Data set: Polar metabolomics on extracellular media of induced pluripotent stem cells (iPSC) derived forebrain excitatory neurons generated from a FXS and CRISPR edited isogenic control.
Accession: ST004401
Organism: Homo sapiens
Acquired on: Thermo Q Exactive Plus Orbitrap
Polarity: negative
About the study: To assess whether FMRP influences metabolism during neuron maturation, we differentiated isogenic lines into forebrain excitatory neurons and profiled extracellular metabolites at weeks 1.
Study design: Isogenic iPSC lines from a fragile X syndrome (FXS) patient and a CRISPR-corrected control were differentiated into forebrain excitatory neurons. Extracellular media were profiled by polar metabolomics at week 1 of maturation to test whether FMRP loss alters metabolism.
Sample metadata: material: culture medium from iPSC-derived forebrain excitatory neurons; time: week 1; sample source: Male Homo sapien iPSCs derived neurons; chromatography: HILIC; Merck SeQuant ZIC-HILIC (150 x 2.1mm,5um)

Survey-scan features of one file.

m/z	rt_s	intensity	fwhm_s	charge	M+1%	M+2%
191.093	417	9.5e4	32	-	-	-
147.030	417	9.4e4	27	-	-	-
165.018	417	8.0e4	78	-	-	-
143.035	417	7.7e4	10	-	-	-
142.040	417	7.4e4	22	-	-	-
118.003	417	7.3e4	10	-	-	-
115.029	417	7.3e4	7	-	-	-
150.055	417	6.4e4	23	-	-	-
135.019	417	5.7e4	7	-	-	-
212.057	417	5.6e4	13	-	-	-
177.041	417	5.4e4	11	-	-	-
211.097	417	5.3e4	40	-	-	-
164.065	417	5.1e4	11	-	-	-
192.077	417	5.0e4	17	-	-	-
158.054	417	5.0e4	27	-	-	-
108.032	417	4.9e4	10	-	-	-
658.244	417	4.8e4	13	1	29	-
164.057	417	3.9e4	6	-	-	-
189.089	417	3.4e4	9	-	-	-
242.041	419	9.9e4	27	-	-	-
558.216	419	8.5e4	17	1	26	-
427.187	419	7.6e4	18	1	14	-
182.047	419	7.3e4	7	-	-	-
279.095	419	5.9e4	13	-	-	-
147.055	419	4.1e4	6	-	-	-
170.071	419	3.4e4	6	-	-	-
317.100	419	3.0e4	13	-	-	-
216.109	420	1.5e5	7	-	-	-
433.206	420	1.4e5	10	-	-	-
162.055	420	3.8e4	9	-	-	-
79.956	420	3.6e4	23	-	-	-
441.137	422	7.2e4	17	1	18	-
489.126	422	5.3e4	10	-	-	-
216.130	422	4.1e4	6	-	-	-
158.060	422	3.8e4	19	-	-	-
151.075	422	3.3e4	6	-	-	-
123.044	423	9.1e4	52	-	-	-
114.052	423	7.9e4	7	-	-	-
151.039	423	5.2e4	37	-	-	-
94.971	423	5.0e4	22	-	-	-
103.039	423	3.7e4	12	-	-	-
123.901	423	3.7e4	22	-	-	-
91.039	423	3.3e4	7	-	-	-
117.054	425	4.2e4	9	-	-	-
272.057	425	3.9e4	11	-	-	-
300.056	425	3.6e4	10	-	-	-
477.170	425	3.0e4	11	1	22	-
260.063	426	7.6e4	10	-	-	-
171.077	426	3.4e4	16	-	-	-
135.049	426	3.2e4	7	-	-	-
234.872	426	3.1e4	13	-	-	-
153.066	426	3.0e4	7	-	-	-
278.074	426	3.9e4	13	1	10	-
117.020	427	1.2e5	12	-	-	-
167.057	427	6.3e4	29	-	-	-
177.041	427	5.7e4	19	-	-	-
117.045	427	5.6e4	23	-	-	-
122.071	427	5.3e4	13	-	-	-
141.030	427	4.9e4	16	-	-	-
115.014	427	4.8e4	10	-	-	-
168.049	427	4.4e4	23	-	-	-
215.056	427	4.3e4	25	-	-	-
156.066	427	4.0e4	29	-	-	-
141.066	427	4.0e4	13	-	-	-
127.075	427	3.3e4	17	-	-	-
278.061	427	3.3e4	9	-	-	-
106.043	427	3.1e4	7	-	-	-
237.871	427	3.1e4	22	-	-	-
192.066	427	3.1e4	6	-	-	-
94.003	429	1.0e5	10	-	-	-
114.018	429	1.0e5	17	-	-	-
215.067	429	9.1e4	19	-	-	-
76.003	429	6.1e4	17	-	-	-
104.024	429	5.9e4	12	-	-	-
149.035	429	5.9e4	33	-	-	-
170.046	429	5.1e4	17	-	-	-
71.012	429	3.7e4	37	-	-	-
126.019	429	3.6e4	9	-	-	-
149.082	429	3.2e4	9	-	-	-
106.048	429	3.0e4	12	-	-	-
134.071	430	1.1e5	35	-	-	-
342.120	430	1.0e5	12	-	-	-
100.984	430	7.8e4	86	-	-	-
135.019	430	7.3e4	22	-	-	-
94.040	430	4.6e4	10	-	-	-
119.035	430	4.2e4	6	-	-	-
124.039	430	4.2e4	35	-	-	-
164.065	430	4.0e4	12	-	-	-
144.019	430	3.9e4	16	-	-	-
106.036	430	3.2e4	13	-	-	-
181.051	430	3.1e4	7	-	-	-
137.986	430	3.0e4	6	-	-	-
154.946	432	1.6e5	14	-	-	-
120.995	432	4.6e4	10	-	-	-
97.003	432	3.8e4	7	-	-	-
220.101	432	3.7e4	13	-	-	-
119.975	432	3.2e4	14	-	-	-
92.032	432	3.0e4	13	-	-	-
188.939	432	3.0e4	7	-	-	-
228.932	433	8.6e4	12	-	-	-
173.957	433	4.1e4	13	-	-	-
90.932	433	4.0e4	23	-	-	-
79.029	433	3.5e4	13	-	-	-
170.081	433	3.5e4	14	-	-	-
78.966	433	3.2e4	10	-	-	-
291.016	433	3.1e4	17	-	-	-
74.992	435	1.0e5	33	-	-	-
206.046	435	6.0e4	16	-	-	-
194.905	435	5.6e4	23	-	-	-
220.007	435	5.6e4	7	-	-	-
157.086	435	4.7e4	45	-	-	-
222.098	435	4.5e4	10	-	-	-
130.081	435	3.9e4	10	-	-	-
151.075	435	3.8e4	7	-	-	-
192.066	435	3.4e4	9	-	-	-
141.016	435	3.3e4	6	-	-	-
103.039	435	3.1e4	7	-	-	-
162.959	436	1.2e5	16	-	-	-
156.942	436	7.5e4	16	-	-	-
180.957	436	6.6e4	14	-	-	-
189.041	436	4.4e4	17	-	-	-
140.965	436	4.4e4	9	-	-	-
140.977	436	4.1e4	9	-	-	-
197.057	436	3.4e4	16	-	-	-
136.039	436	3.1e4	6	-	-	-
164.038	437	1.1e5	12	-	-	-
222.915	437	4.4e4	12	-	-	-
240.871	437	4.3e4	26	-	-	-
167.020	439	5.1e4	16	-	-	-
141.066	439	4.1e4	7	-	-	-
119.946	440	5.7e4	17	-	-	-
255.822	440	4.7e4	6	-	-	-
257.819	440	4.4e4	5	-	-	-
224.013	441	4.4e4	4	-	-	-
197.083	442	7.4e4	10	-	-	-
147.055	442	5.7e4	19	-	-	-
220.084	442	5.5e4	4	-	-	-
258.100	442	4.8e4	4	-	-	-
153.030	442	4.6e4	32	-	-	-
174.828	442	4.6e4	14	-	-	-
180.925	442	4.4e4	6	-	-	-
119.035	442	4.3e4	7	-	-	-
234.099	442	4.1e4	4	-	-	-
94.040	442	4.1e4	9	-	-	-
140.918	442	4.1e4	9	-	-	-
280.096	442	3.9e4	4	-	-	-
260.981	442	3.9e4	6	-	-	-
258.982	442	3.6e4	9	-	-	-
257.080	442	3.6e4	4	-	-	-
100.003	442	3.5e4	13	-	-	-
240.100	442	3.5e4	4	-	-	-
174.030	442	3.2e4	7	-	-	-
253.121	442	3.2e4	6	-	-	-
268.096	442	3.1e4	4	-	-	-
162.055	442	3.1e4	9	-	-	-
254.882	445	6.4e4	10	-	-	-
258.837	445	4.5e4	9	-	-	-
256.836	445	3.3e4	10	-	-	-
191.056	446	1.8e5	12	-	-	-
209.787	446	8.5e4	12	-	-	-
207.789	446	5.6e4	9	-	-	-
252.884	446	5.3e4	10	-	-	-
74.961	446	4.7e4	10	-	-	-
211.784	446	4.3e4	7	-	-	-
201.801	446	4.1e4	12	-	-	-
214.880	446	4.0e4	13	-	-	-
254.836	446	3.3e4	6	-	-	-
182.824	446	3.3e4	6	-	-	-
417.180	446	6.6e4	16	1	22	-
122.071	448	1.5e5	17	-	-	-
212.883	448	1.1e5	20	-	-	-
203.056	448	9.9e4	16	-	-	-
199.073	448	9.0e4	4	-	-	-
208.789	448	6.3e4	10	-	-	-
171.831	448	5.8e4	13	-	-	-
172.070	448	5.5e4	12	-	-	-
136.032	448	5.1e4	7	-	-	-
206.792	448	5.0e4	9	-	-	-
244.120	448	3.4e4	4	-	-	-
170.081	448	3.3e4	9	-	-	-
353.056	448	3.1e4	12	-	-	-
234.100	448	3.1e4	4	-	-	-
238.085	448	3.1e4	4	-	-	-
248.080	448	3.0e4	4	-	-	-
328.169	448	2.3e5	13	-	-	-
330.919	449	2.6e5	16	1	26	-
154.868	449	2.1e5	20	-	-	-
276.932	449	2.1e5	12	-	-	-
169.833	449	8.6e4	26	-	-	-
330.166	449	8.5e4	12	-	-	-
257.925	449	7.8e4	13	-	-	-
126.902	449	7.5e4	19	-	-	-
211.931	449	7.3e4	16	-	-	-
329.923	449	7.0e4	13	-	-	-
275.936	449	5.3e4	12	-	-	-
289.070	449	5.0e4	9	-	-	-
259.921	449	4.4e4	14	-	-	-
329.153	449	4.4e4	12	-	-	-
277.931	449	3.4e4	13	-	-	-
216.036	449	3.3e4	14	-	-	-
